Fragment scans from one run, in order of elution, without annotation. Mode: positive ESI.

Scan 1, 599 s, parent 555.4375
158.964   8
178.124   9
193.120   7
195.970   11
204.132   6
232.938   7
273.183   56
274.189   9
281.085   8
282.265   7
299.187   7
301.214   14
315.346   9
327.221   40
328.230   8
328.252   9
437.219   7
489.787   7
552.662   8
553.354   34
553.844   18
555.437   100

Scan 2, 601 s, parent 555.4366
101.072   6
113.068   4
147.012   5
190.018   5
203.130   4
250.258   6
273.187   9
274.160   4
291.185   4
298.015   6
327.226   46
351.191   5
354.996   4
382.233   5
506.332   5
516.422   6
552.509   5
552.633   9
553.346   25
553.764   4
553.862   8
555.434   100

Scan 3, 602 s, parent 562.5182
93.072   4
158.962   5
183.065   7
195.975   6
242.948   4
282.277   5
303.211   4
327.140   7
335.216   4
339.101   5
389.837   4
440.276   4
457.274   7
484.386   4
515.255   6
559.388   39
559.472   69
559.515   38
560.385   35
560.474   34
560.518   31
562.513   100

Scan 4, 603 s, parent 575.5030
90.978   9
127.068   12
135.075   8
144.986   8
204.148   10
204.989   7
213.980   12
226.951   10
233.026   9
272.123   8
286.049   11
333.280   12
368.953   8
391.746   10
454.991   11
518.322   7
527.349   9
566.960   7
572.504   11
573.276   31
573.351   45
575.497   100

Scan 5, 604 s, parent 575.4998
101.069   5
103.012   7
113.060   6
123.039   7
145.122   9
256.087   6
288.156   7
294.214   5
294.944   10
305.998   6
323.191   8
335.143   6
391.767   9
426.070   5
505.251   8
515.414   7
572.276   5
573.247   6
573.322   16
573.361   61
573.436   16
575.505   100

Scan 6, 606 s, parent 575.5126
90.979   23
101.078   14
123.046   19
135.118   19
189.016   16
189.179   18
194.066   14
197.055   16
198.080   14
216.922   24
231.068   12
254.292   18
313.326   13
337.000   23
345.282   14
362.871   16
432.878   15
494.781   13
568.393   15
573.295   18
573.354   100
573.441   32

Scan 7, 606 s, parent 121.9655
83.064   10
121.966   100

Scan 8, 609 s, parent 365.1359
77.035   3
90.977   14
146.986   3
158.964   9
162.981   2
163.068   2
168.037   2
175.001   2
181.084   2
183.081   2
197.077   2
223.170   1
226.953   6
228.953   2
230.984   2
243.093   2
299.134   2
362.981   2
363.160   3
363.179   4
363.219   3
365.135   100

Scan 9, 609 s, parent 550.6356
84.056   46
125.100   37
137.058   54
158.951   34
158.969   34
168.035   41
229.141   41
254.181   44
261.944   51
267.121   34
291.087   36
298.350   100
316.983   37
345.191   37
364.182   40
418.430   40
457.898   40
476.239   34
508.903   47
509.505   36
530.343   40
547.310   53

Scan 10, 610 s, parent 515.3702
90.976   28
140.063   32
148.041   34
161.077   33
171.035   28
175.002   30
191.071   29
197.949   29
211.097   32
213.013   30
226.954   61
243.931   29
244.043   34
255.125   37
263.955   66
281.130   28
291.116   29
331.945   100
333.947   28
399.925   28
428.751   44
513.267   44

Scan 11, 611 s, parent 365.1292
90.977   100
91.983   10
158.964   48
163.040   10
163.072   11
170.027   11
189.210   13
193.078   11
195.965   10
212.979   10
226.952   85
243.068   13
243.103   10
249.154   16
275.168   12
295.971   11
305.208   13
307.157   11
328.125   13
346.262   11
363.174   21
363.249   10

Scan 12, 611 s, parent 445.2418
87.976   4
109.066   4
184.891   4
195.969   9
196.057   5
226.956   9
236.040   4
239.121   5
255.121   8
312.133   4
313.158   4
315.102   9
331.941   5
341.203   4
389.182   8
399.116   4
399.225   22
442.214   5
443.217   8
443.259   6
443.333   57
445.240   100

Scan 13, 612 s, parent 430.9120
90.976   28
113.060   7
117.046   9
132.991   7
146.023   12
158.083   6
158.964   22
165.093   7
180.990   7
205.044   6
226.952   100
227.954   17
236.029   7
295.064   7
295.899   8
296.091   7
327.133   7
365.126   7
370.243   6
428.312   23
429.286   69
429.313   62

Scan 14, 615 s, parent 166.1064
83.060   3
84.054   6
96.080   3
100.039   2
107.062   2
121.973   3
124.087   100
125.074   5
127.070   3
148.092   4
149.085   3
150.063   2
151.012   5
164.118   2

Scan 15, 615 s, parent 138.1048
121.038   4
121.104   4
136.088   5
138.104   100

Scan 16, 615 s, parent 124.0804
83.061   100

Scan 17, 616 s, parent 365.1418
90.977   17
105.032   2
123.039   3
135.004   2
138.894   2
144.077   2
151.030   2
158.962   11
184.894   4
211.132   2
215.182   2
226.949   10
233.024   2
237.834   3
238.053   2
243.101   3
265.050   2
305.218   2
310.135   2
347.206   2
363.195   2
365.137   100

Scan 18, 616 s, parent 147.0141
105.010   3
105.955   2
121.966   8
122.972   2
123.964   100
124.070   2
125.970   3
133.958   6

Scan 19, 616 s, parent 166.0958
83.053   2
84.045   1
99.058   1
104.989   1
107.062   1
108.006   2
109.002   1
123.082   2
123.095   2
124.087   91
125.086   13
132.963   1
148.089   9
151.008   1
166.098   100

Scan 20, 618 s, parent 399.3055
96.918   2
121.101   3
158.963   3
179.108   3
184.891   4
213.983   3
225.098   3
233.031   9
262.108   3
269.130   2
307.151   4
318.276   4
321.041   3
338.109   3
343.215   3
351.095   3
352.797   3
360.292   4
397.185   8
397.266   9
397.291   10
399.310   100

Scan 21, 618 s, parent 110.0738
108.518   40
110.070   100

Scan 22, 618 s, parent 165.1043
83.058   5
84.047   4
123.089   2
124.036   5
124.087   100
125.075   11
126.014   3
132.067   3
147.091   2
148.085   7
149.060   2
149.085   2

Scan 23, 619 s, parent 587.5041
170.032   14
193.156   9
195.972   13
209.156   9
213.990   12
216.004   9
216.925   9
235.968   18
281.002   9
295.889   11
316.177   9
325.994   9
336.986   11
379.170   9
417.084   9
423.286   10
494.896   27
499.966   10
583.995   9
584.331   11
585.248   9
587.502   100

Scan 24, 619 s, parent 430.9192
90.977   24
118.085   5
152.008   9
158.963   39
165.092   5
198.951   6
226.952   100
227.944   5
255.136   8
257.929   8
275.064   7
294.933   9
296.971   5
324.358   5
348.973   6
362.920   5
387.294   8
415.248   7
428.304   20
428.370   8
429.283   63
429.321   45

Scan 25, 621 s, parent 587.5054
148.008   4
165.105   5
173.130   6
235.961   5
255.923   4
264.175   5
288.009   5
306.064   4
337.112   5
346.988   5
368.950   9
494.909   6
496.890   6
556.907   4
563.439   6
584.338   6
584.547   5
585.017   6
585.256   7
585.382   5
585.451   4
587.500   100

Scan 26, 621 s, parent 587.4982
90.979   4
142.918   6
175.072   5
189.006   4
191.012   5
193.994   4
201.023   4
216.927   5
226.949   11
233.151   4
237.114   5
249.016   4
256.974   6
282.285   4
307.999   4
322.956   4
336.091   4
345.178   5
368.953   11
450.031   4
585.289   6
587.499   100

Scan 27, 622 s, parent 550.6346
89.058   5
159.123   5
195.973   6
200.120   5
220.954   7
223.952   7
241.013   6
247.248   5
255.126   5
263.954   7
296.337   8
298.342   11
299.357   5
305.908   5
337.113   9
345.236   5
361.126   6
362.133   6
364.181   5
379.179   5
547.727   5
550.631   100

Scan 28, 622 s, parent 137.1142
121.086   100
127.050   59

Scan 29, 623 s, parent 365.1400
76.999   3
89.068   3
90.976   13
97.068   2
158.962   13
162.998   2
165.091   2
172.015   2
209.086   2
226.950   14
233.022   2
233.114   2
235.094   2
251.085   2
253.109   2
261.189   2
264.076   2
265.128   3
332.009   2
363.165   3
363.257   3
365.137   100

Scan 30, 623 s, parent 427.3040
80.950   8
90.976   14
95.047   5
123.041   10
158.962   19
161.057   6
179.106   6
202.022   7
207.106   5
223.129   6
226.950   33
229.210   7
231.954   6
233.039   6
234.029   6
237.110   6
290.961   6
317.035   6
357.043   8
425.138   7
425.281   9
427.303   100

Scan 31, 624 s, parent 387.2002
80.026   3
137.061   4
155.965   4
159.089   3
168.037   4
169.024   6
184.891   6
225.115   4
237.100   3
241.969   3
255.122   3
255.920   4
259.094   3
261.073   3
275.904   3
328.265   5
331.189   3
341.189   5
342.187   5
385.177   5
385.259   36
387.197   100

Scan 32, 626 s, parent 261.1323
90.978   45
119.059   9
124.088   6
125.036   9
126.027   33
150.063   9
158.961   17
189.020   7
191.898   8
202.161   10
219.997   5
245.110   10
246.181   5
261.132   100

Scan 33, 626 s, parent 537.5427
190.023   3
191.016   2
195.972   2
226.958   3
253.263   2
254.248   2
255.249   2
264.271   3
281.297   8
282.280   100
283.281   15
284.286   5
293.141   2
299.307   28
300.311   6
300.970   1
301.315   2
425.217   2
470.946   2
520.075   2
535.267   3
537.536   53

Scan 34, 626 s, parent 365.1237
90.975   77
104.009   12
126.026   14
135.008   18
158.965   50
159.961   11
162.071   11
163.000   21
184.060   10
195.059   11
209.078   12
223.997   14
226.890   9
226.951   100
227.956   10
235.135   10
263.948   10
275.204   12
294.138   10
297.107   9
307.158   15
363.298   12

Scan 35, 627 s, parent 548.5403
132.966   30
148.013   51
158.964   44
213.971   27
224.241   36
237.241   26
259.062   38
263.958   38
264.268   100
276.915   27
315.084   29
327.048   29
331.953   36
355.981   26
401.108   33
403.896   38
417.165   36
512.166   33
520.547   36
530.544   27
545.344   58
546.375   39

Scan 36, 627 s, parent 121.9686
95.062   6
98.948   4
121.967   100

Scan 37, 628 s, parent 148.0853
103.994   3
105.002   6
105.042   2
123.964   100
124.968   6
125.968   3
133.959   8
148.084   23

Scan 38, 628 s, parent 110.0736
83.060   14
110.072   100

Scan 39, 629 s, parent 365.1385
90.976   15
108.991   2
157.030   3
158.968   6
160.972   2
193.086   3
201.108   2
211.102   3
213.922   2
226.953   23
227.956   2
277.140   3
277.178   2
284.150   3
295.125   2
299.214   2
306.225   2
320.198   2
363.171   5
363.215   3
363.259   3
365.137   100

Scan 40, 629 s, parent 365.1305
89.056   14
90.978   62
153.085   11
158.962   100
170.024   12
179.060   12
185.112   12
194.036   12
197.112   11
198.955   14
209.121   16
219.090   11
226.930   21
226.951   34
228.038   14
243.099   15
293.134   12
297.077   12
298.101   12
363.184   14
363.224   11
363.296   13

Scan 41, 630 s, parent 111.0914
110.076   14
111.050   3
111.069   10
111.092   100

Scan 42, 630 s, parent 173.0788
113.038   7
130.061   19
173.078   100

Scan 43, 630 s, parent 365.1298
90.975   6
125.052   2
137.059   2
158.964   13
163.071   1
172.002   1
206.088   2
223.091   1
226.909   1
226.953   13
228.135   1
229.053   2
230.976   1
231.007   1
237.996   1
239.087   1
299.111   1
305.168   4
317.056   1
363.180   2
363.261   2
365.135   100

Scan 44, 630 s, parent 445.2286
106.951   7
168.037   8
177.019   7
183.063   6
195.972   13
196.043   6
235.954   7
253.090   6
263.965   8
267.121   6
301.021   8
308.952   6
315.096   8
331.948   19
357.190   6
369.220   7
379.246   6
399.240   23
399.926   9
443.209   13
443.288   15
443.336   100

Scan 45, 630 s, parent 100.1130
83.087   100
100.110   86

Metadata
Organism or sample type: Homo sapiens
Mass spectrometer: impact
Study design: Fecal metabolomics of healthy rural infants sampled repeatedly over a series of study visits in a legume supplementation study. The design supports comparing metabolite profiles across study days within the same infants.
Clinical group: healthy
Material: feces
Time: day 24
Method: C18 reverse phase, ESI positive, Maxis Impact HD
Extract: ethanol-water (9:1)
Dataset: Malawi Legume Study
Accession: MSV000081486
